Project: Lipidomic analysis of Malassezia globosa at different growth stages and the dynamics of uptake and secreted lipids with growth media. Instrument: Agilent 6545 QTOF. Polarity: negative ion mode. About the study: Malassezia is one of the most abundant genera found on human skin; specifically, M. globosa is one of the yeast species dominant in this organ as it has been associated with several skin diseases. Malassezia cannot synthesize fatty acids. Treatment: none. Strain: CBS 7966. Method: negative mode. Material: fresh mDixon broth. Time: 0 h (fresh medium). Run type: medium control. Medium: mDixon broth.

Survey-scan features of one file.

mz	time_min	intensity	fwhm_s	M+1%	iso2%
415.313	25.83	1.7e3	31	-	-
217.054	25.85	1.1e3	9	-	-
102.957	25.85	1.1e3	4	-	-
265.051	25.86	1.5e3	10	-	-
172.830	25.88	1.1e3	2	-	-
357.987	25.89	1.0e3	12	-	-
173.061	25.89	1.0e3	4	-	-
112.007	25.91	1.1e3	1	-	-
129.003	25.91	1.0e3	2	-	-
139.007	25.92	1.6e3	6	-	-
747.619	25.92	1.1e3	2	-	-
174.007	25.95	1.1e3	8	-	-
102.006	25.96	1.2e3	5	-	-
180.973	26.00	1.3e3	7	-	-
982.989	26.03	2.0e3	7	-	-
175.004	26.04	1.5e3	3	-	-
147.009	26.04	1.2e3	3	-	-
119.052	26.04	1.2e3	4	-	-
113.002	26.04	1.3e3	12	-	-
102.005	26.05	1.0e3	2	-	-
103.001	26.08	2.0e3	8	-	-
104.021	26.09	1.7e3	8	-	-
139.007	26.13	1.6e3	3	-	-
116.928	26.14	1.1e3	11	-	-
415.313	26.14	1.7e3	4	-	-
132.013	26.15	1.6e3	6	-	-
454.292	26.15	1.1e3	4	-	-
314.080	26.16	1.3e3	38	-	-
134.895	26.19	1.3e3	5	-	-
241.057	26.20	1.1e3	9	-	-
147.064	26.20	1.0e3	2	-	-
415.319	26.20	1.6e3	4	-	-
169.834	26.22	1.1e3	5	-	-
128.999	26.23	1.4e3	5	-	-
114.005	26.23	1.4e3	3	-	-
415.308	26.24	1.7e3	4	-	-
104.001	26.25	1.7e3	3	-	-
429.268	26.26	1.3e3	3	-	-
206.056	26.27	1.2e3	2	-	-
567.381	26.28	1.0e3	2	-	-
217.055	26.32	1.0e3	21	-	-
509.317	26.32	1.7e3	36	-	-
316.948	26.33	2.1e3	6	-	-
131.052	26.34	1.0e3	2	-	-
180.973	26.40	1.2e3	4	-	-
415.318	26.42	1.6e3	3	-	-
487.364	26.42	1.4e3	7	36	-
129.976	26.45	1.1e3	3	-	-
337.206	26.45	1.3e3	2	-	-
176.004	26.46	1.1e3	3	-	-
204.018	26.46	1.4e3	2	-	-
166.042	26.49	1.1e3	8	-	-
415.308	26.50	1.4e3	6	-	-
113.002	26.51	1.4e3	12	-	-
104.997	26.54	3.0e3	4	-	-
415.315	26.58	1.7e3	4	-	-
217.054	26.58	1.2e3	4	-	-
381.233	26.58	1.2e3	3	-	-
134.865	26.59	2.3e3	14	-	-
289.059	26.59	1.1e3	5	-	-
415.308	26.60	1.6e3	3	-	-
314.079	26.60	1.3e3	9	-	-
147.009	26.62	1.2e3	2	-	-
132.868	26.65	2.0e3	13	-	-
224.029	26.66	1.3e3	2	-	-
115.002	26.67	2.5e3	12	-	-
414.310	26.68	1.1e3	5	-	-
762.602	26.71	1.1e3	9	-	-
241.057	26.72	1.2e3	5	-	-
113.004	26.73	1.5e3	5	-	-
177.001	26.73	1.2e3	7	-	-
284.268	26.74	1.5e3	2	-	-
339.327	26.74	1.1e3	6	-	-
730.621	26.75	1.6e3	14	-	-
452.923	26.77	1.4e3	19	-	-
454.291	26.77	1.2e3	31	-	-
172.830	26.77	1.0e3	12	-	-
103.057	26.78	1.1e3	2	-	-
399.312	26.79	1.5e3	5	-	-
520.910	26.79	1.2e3	4	-	-
443.350	26.80	2.2e3	29	-	-
982.988	26.80	1.4e3	2	-	-
419.320	26.80	1.1e3	5	-	-
471.382	26.80	2.4e3	18	-	-
416.324	26.80	1.7e3	8	-	-
415.316	26.81	2.3e3	8	-	-
457.300	26.82	2.0e3	17	-	-
501.363	26.82	2.0e3	8	40	-
458.318	26.83	2.7e3	4	-	-
461.329	26.83	1.7e3	11	-	-
413.309	26.83	1.4e3	6	-	-
460.334	26.83	1.2e3	2	-	-
170.833	26.83	1.1e3	16	-	-
474.315	26.84	1.8e3	19	-	-
381.232	26.84	1.3e3	3	-	-
657.395	26.84	1.1e3	6	-	-
457.318	26.84	1.1e3	3	-	-
500.365	26.84	1.1e3	8	-	-
312.173	26.84	1.0e3	14	-	-
384.935	26.84	2.3e3	2	-	-
444.321	26.85	1.2e3	10	-	-
471.334	26.85	1.2e3	8	39	-
169.834	26.86	1.1e3	2	-	-
339.201	26.86	2.4e3	19	-	-
414.311	26.86	1.1e3	9	-	-
447.314	26.88	2.8e3	13	-	-
337.207	26.89	1.5e3	16	-	-
415.322	26.90	1.7e3	3	-	-
503.323	26.90	1.2e3	1	-	-
311.170	26.91	3.0e3	17	-	-
415.311	26.91	2.3e3	6	-	-
416.309	26.91	1.1e3	4	-	-
134.894	26.92	2.0e3	10	-	-
446.320	26.92	1.5e3	20	-	-
113.002	26.94	2.0e3	13	-	-
501.308	26.94	1.3e3	12	-	-
770.623	26.94	1.2e3	10	58	-
415.317	26.94	2.0e3	1	-	-
139.007	26.95	1.8e3	2	-	-
175.873	26.95	1.1e3	20	-	-
755.625	26.95	3.0e3	14	-	-
825.630	26.95	1.8e3	10	-	-
428.307	26.95	1.7e3	12	-	-
529.324	26.96	1.1e3	21	-	-
769.622	26.96	1.4e3	11	-	-
754.628	26.96	1.0e3	3	-	-
118.996	26.98	1.3e3	6	-	-
756.628	26.98	1.6e3	15	-	-
826.631	26.98	1.1e3	14	-	-
430.306	26.98	1.0e3	16	-	-
143.901	26.99	2.7e3	20	-	-
463.311	26.99	1.2e3	4	-	-
556.371	26.99	1.2e3	6	-	-
824.632	27.00	1.7e3	9	-	-
162.006	27.00	1.0e3	4	-	-
415.321	27.02	1.6e3	11	-	-
418.326	27.03	1.6e3	9	-	-
533.318	27.03	1.1e3	17	-	-
515.356	27.04	1.0e3	5	-	-
112.006	27.05	1.1e3	2	-	-
490.319	27.06	1.9e3	22	-	-
265.149	27.06	1.1e3	7	-	-
472.316	27.07	1.5e3	26	-	-
158.975	27.07	1.5e3	10	-	-
531.318	27.09	2.7e3	23	-	-
218.928	27.09	2.0e3	13	-	-
516.324	27.10	2.8e3	17	-	-
429.304	27.10	2.3e3	18	-	-
513.328	27.10	1.6e3	19	-	-
463.320	27.10	1.4e3	17	-	-
503.322	27.10	1.1e3	13	-	-
556.373	27.11	1.2e3	13	-	-
558.332	27.12	1.1e3	19	-	-
335.013	27.12	1.1e3	20	-	-
129.002	27.12	1.0e3	1	-	-
557.370	27.12	1.9e3	11	-	-
190.019	27.12	1.2e3	6	-	-
530.321	27.14	2.3e3	7	-	-
517.321	27.14	2.1e3	16	45	-
532.320	27.14	1.7e3	16	-	-
502.324	27.14	1.3e3	7	-	-
104.001	27.14	3.0e3	21	-	-
156.014	27.14	1.1e3	7	-	-
116.928	27.15	2.7e3	26	-	-
491.321	27.15	1.7e3	11	-	-
504.321	27.15	1.5e3	19	-	-
559.327	27.15	1.4e3	18	-	-
475.308	27.15	1.3e3	14	-	-
133.923	27.17	1.2e3	8	-	-
105.017	27.18	1.5e3	14	-	-
177.001	27.18	1.3e3	6	-	-
533.315	27.18	1.1e3	2	-	-
505.319	27.19	1.8e3	14	-	-
103.002	27.20	2.7e3	9	-	-
247.062	27.20	1.3e3	12	-	-
246.065	27.20	1.1e3	10	-	-
147.009	27.21	2.1e3	2	-	-
146.012	27.21	1.3e3	13	-	-
142.925	27.22	1.5e3	11	-	-
128.999	27.24	1.0e3	5	-	-
157.015	27.25	2.0e3	19	-	-
175.004	27.27	2.9e3	25	-	-
174.007	27.29	2.4e3	7	-	-
112.007	27.30	1.0e3	10	-	-
207.010	27.31	1.8e3	26	-	-
247.024	27.32	1.3e3	8	-	-
223.023	27.32	1.1e3	4	-	-
249.021	27.33	1.7e3	17	-	-
186.007	27.33	1.5e3	5	-	-
116.933	27.34	1.2e3	2	-	-
161.004	27.35	2.8e3	23	-	-
160.008	27.36	1.8e3	19	-	-
191.017	27.37	1.5e3	5	-	-
245.028	27.37	1.1e3	5	-	-
202.019	27.38	2.7e3	18	-	-
192.015	27.38	1.6e3	23	-	-
232.013	27.38	1.5e3	20	-	-
236.022	27.38	1.2e3	11	-	-
223.022	27.39	1.1e3	5	-	-
174.025	27.39	1.1e3	2	-	-
195.007	27.39	1.0e3	2	-	-
187.003	27.40	2.4e3	9	-	-
233.009	27.40	2.1e3	15	-	-
193.011	27.40	1.9e3	2	-	-
149.004	27.41	2.9e3	28	-	-
246.026	27.42	1.1e3	8	-	-
284.269	27.43	1.4e3	3	-	-
206.014	27.44	1.6e3	4	-	-
114.936	27.45	1.8e3	20	-	-
201.022	27.45	1.1e3	21	-	-
148.008	27.46	3.2e3	20	-	-
203.017	27.47	2.9e3	29	-	-
223.020	27.48	1.5e3	4	-	-
248.024	27.49	1.5e3	8	-	-
151.000	27.50	1.2e3	11	-	-
129.021	27.52	1.5e3	2	-	-
219.030	27.53	1.6e3	8	-	-
175.022	27.57	1.8e3	26	-	-
250.020	27.57	1.1e3	4	-	-
221.024	27.58	2.4e3	17	-	-
176.020	27.58	2.4e3	27	-	-
218.031	27.58	1.2e3	4	-	-
223.027	27.59	1.1e3	6	-	-
107.013	27.60	1.3e3	5	-	-
112.006	27.60	1.0e3	2	-	-
156.012	27.64	1.1e3	2	-	-
220.027	27.66	2.1e3	17	-	-
255.233	27.66	1.0e3	7	-	-
219.029	27.66	1.4e3	6	-	-
177.017	27.68	2.4e3	24	-	-
150.004	27.68	1.1e3	2	-	-
155.011	27.70	1.1e3	5	-	-
174.025	27.74	1.1e3	10	-	-
161.004	27.75	1.9e3	2	-	-
197.023	27.75	1.2e3	4	-	-
219.030	27.75	1.5e3	13	-	-
223.021	27.77	1.6e3	14	-	-
157.015	27.79	1.4e3	8	-	-
247.024	27.80	1.1e3	7	-	-
154.015	27.84	1.1e3	3	-	-
248.022	27.86	1.2e3	6	-	-
223.798	27.87	2.7e3	31	-	-
223.022	27.88	1.6e3	4	-	-
127.897	27.89	1.2e3	14	-	-
189.837	27.90	1.1e3	5	-	-
221.800	27.91	2.0e3	5	-	-
155.874	27.92	1.5e3	4	-	-
119.025	27.93	1.2e3	5	-	-
248.023	27.94	1.0e3	4	-	-
223.024	27.95	1.3e3	5	-	-
146.909	28.00	1.2e3	4	-	-
180.924	28.01	1.1e3	8	-	-
138.860	28.04	1.1e3	4	-	-
107.025	28.08	1.3e3	19	-	-
225.795	28.12	1.6e3	11	-	-
223.020	28.14	1.5e3	6	-	-
134.877	28.16	1.1e3	23	-	-
155.874	28.22	1.5e3	8	-	-
182.989	28.23	1.9e3	3	-	-
149.005	28.24	1.0e3	2	-	-
223.020	28.26	1.4e3	12	-	-
180.013	28.27	1.2e3	4	-	-
224.018	28.28	1.2e3	3	-	-
106.041	28.29	1.1e3	3	-	-
114.936	28.29	1.3e3	3	-	-
222.022	28.33	2.2e3	1	-	-
111.004	28.37	1.8e3	8	-	-
175.023	28.39	1.1e3	4	-	-
157.872	28.40	1.6e3	2	-	-
109.041	28.47	1.6e3	5	-	-
225.016	28.47	1.0e3	13	-	-
223.021	28.50	1.7e3	22	-	-
155.011	28.50	2.5e3	25	-	-
130.018	28.52	2.0e3	4	-	-
178.016	28.53	2.2e3	3	-	-
154.015	28.53	2.0e3	14	-	-
157.007	28.54	1.2e3	5	-	-
171.831	28.54	2.2e3	29	-	-
152.019	28.55	2.5e3	2	-	-
179.013	28.58	2.3e3	11	-	-
219.030	28.58	1.2e3	3	-	-
181.010	28.59	1.3e3	4	-	-
174.829	28.60	1.4e3	6	-	-
151.021	28.63	1.1e3	5	-	-
172.830	28.64	2.3e3	6	-	-
157.008	28.64	1.3e3	3	-	-
109.009	28.65	1.6e3	14	-	-
119.025	28.68	1.2e3	4	-	-
220.028	28.68	1.6e3	10	-	-
153.016	28.73	2.4e3	13	-	-
222.023	28.73	1.8e3	13	-	-
161.004	28.74	1.2e3	2	-	-
157.872	28.75	1.4e3	4	-	-
138.860	28.77	1.4e3	2	-	-
104.997	28.79	1.8e3	2	-	-
130.017	28.79	1.6e3	3	-	-
207.009	28.79	1.2e3	6	-	-
204.016	28.80	1.1e3	4	-	-
107.025	28.84	1.9e3	5	-	-
152.020	28.88	1.7e3	2	-	-
119.026	28.88	1.2e3	3	-	-
104.001	28.88	1.1e3	5	-	-
1033.917	28.96	1.1e3	3	-	-
109.041	28.99	1.6e3	5	-	-
168.836	28.99	1.9e3	8	-	-
161.004	29.00	1.6e3	8	-	-
204.016	29.00	1.1e3	2	-	-
127.897	29.04	1.0e3	2	-	-
149.005	29.06	1.1e3	3	-	-
205.014	29.08	1.6e3	7	-	-
166.908	29.10	1.2e3	3	-	-
146.962	29.13	1.2e3	6	-	-
221.025	29.14	1.8e3	5	-	-
104.998	29.19	1.8e3	1	-	-
174.956	29.22	1.5e3	11	-	-
149.005	29.29	1.1e3	6	-	-
161.004	29.30	1.4e3	5	-	-
182.922	29.31	1.2e3	1	-	-
149.004	29.44	1.1e3	5	-	-
104.997	29.45	1.4e3	3	-	-
109.008	29.46	1.5e3	2	-	-
203.018	29.48	1.2e3	8	-	-
163.908	29.49	1.1e3	1	-	-
151.021	29.49	1.2e3	6	-	-
155.874	29.50	1.7e3	16	-	-
109.041	29.55	1.7e3	5	-	-
220.028	29.58	1.4e3	5	-	-
107.025	29.61	1.6e3	2	-	-
207.010	29.61	1.1e3	4	-	-
223.020	29.62	1.3e3	4	-	-
221.023	29.66	1.1e3	3	-	-
109.041	29.68	1.8e3	3	-	-
109.009	29.82	1.1e3	4	-	-
119.025	29.85	1.4e3	3	-	-
152.019	29.89	1.5e3	2	-	-
182.921	29.89	1.0e3	4	-	-
146.963	29.94	1.2e3	8	-	-
116.026	29.96	1.3e3	4	-	-
174.956	29.97	1.2e3	2	-	-
104.997	29.99	1.3e3	4	-	-
171.831	30.02	1.9e3	6	-	-
220.028	30.02	1.3e3	2	-	-
160.008	30.02	1.1e3	3	-	-
114.936	30.03	1.3e3	7	-	-
119.025	30.06	1.0e3	9	-	-
221.025	30.11	1.7e3	9	-	-
146.962	30.11	1.5e3	4	-	-
109.041	30.11	1.4e3	2	-	-
149.005	30.14	1.1e3	6	-	-
220.027	30.16	1.3e3	3	-	-
134.008	30.21	2.1e3	2	-	-
176.020	30.23	1.8e3	2	-	-
109.041	30.23	1.6e3	4	-	-
223.020	30.24	1.4e3	11	-	-
154.014	30.25	1.0e3	8	-	-
155.874	30.26	1.6e3	3	-	-
182.989	30.26	1.4e3	7	-	-
146.965	30.36	1.2e3	8	-	-
104.997	30.48	1.2e3	3	-	-
223.020	30.50	1.1e3	7	-	-
175.022	30.64	1.2e3	3	-	-
204.017	30.71	1.6e3	10	-	-
146.966	30.74	1.1e3	6	-	-
157.872	30.76	1.3e3	4	-	-
177.017	30.84	1.4e3	5	-	-
157.015	30.87	1.0e3	6	-	-
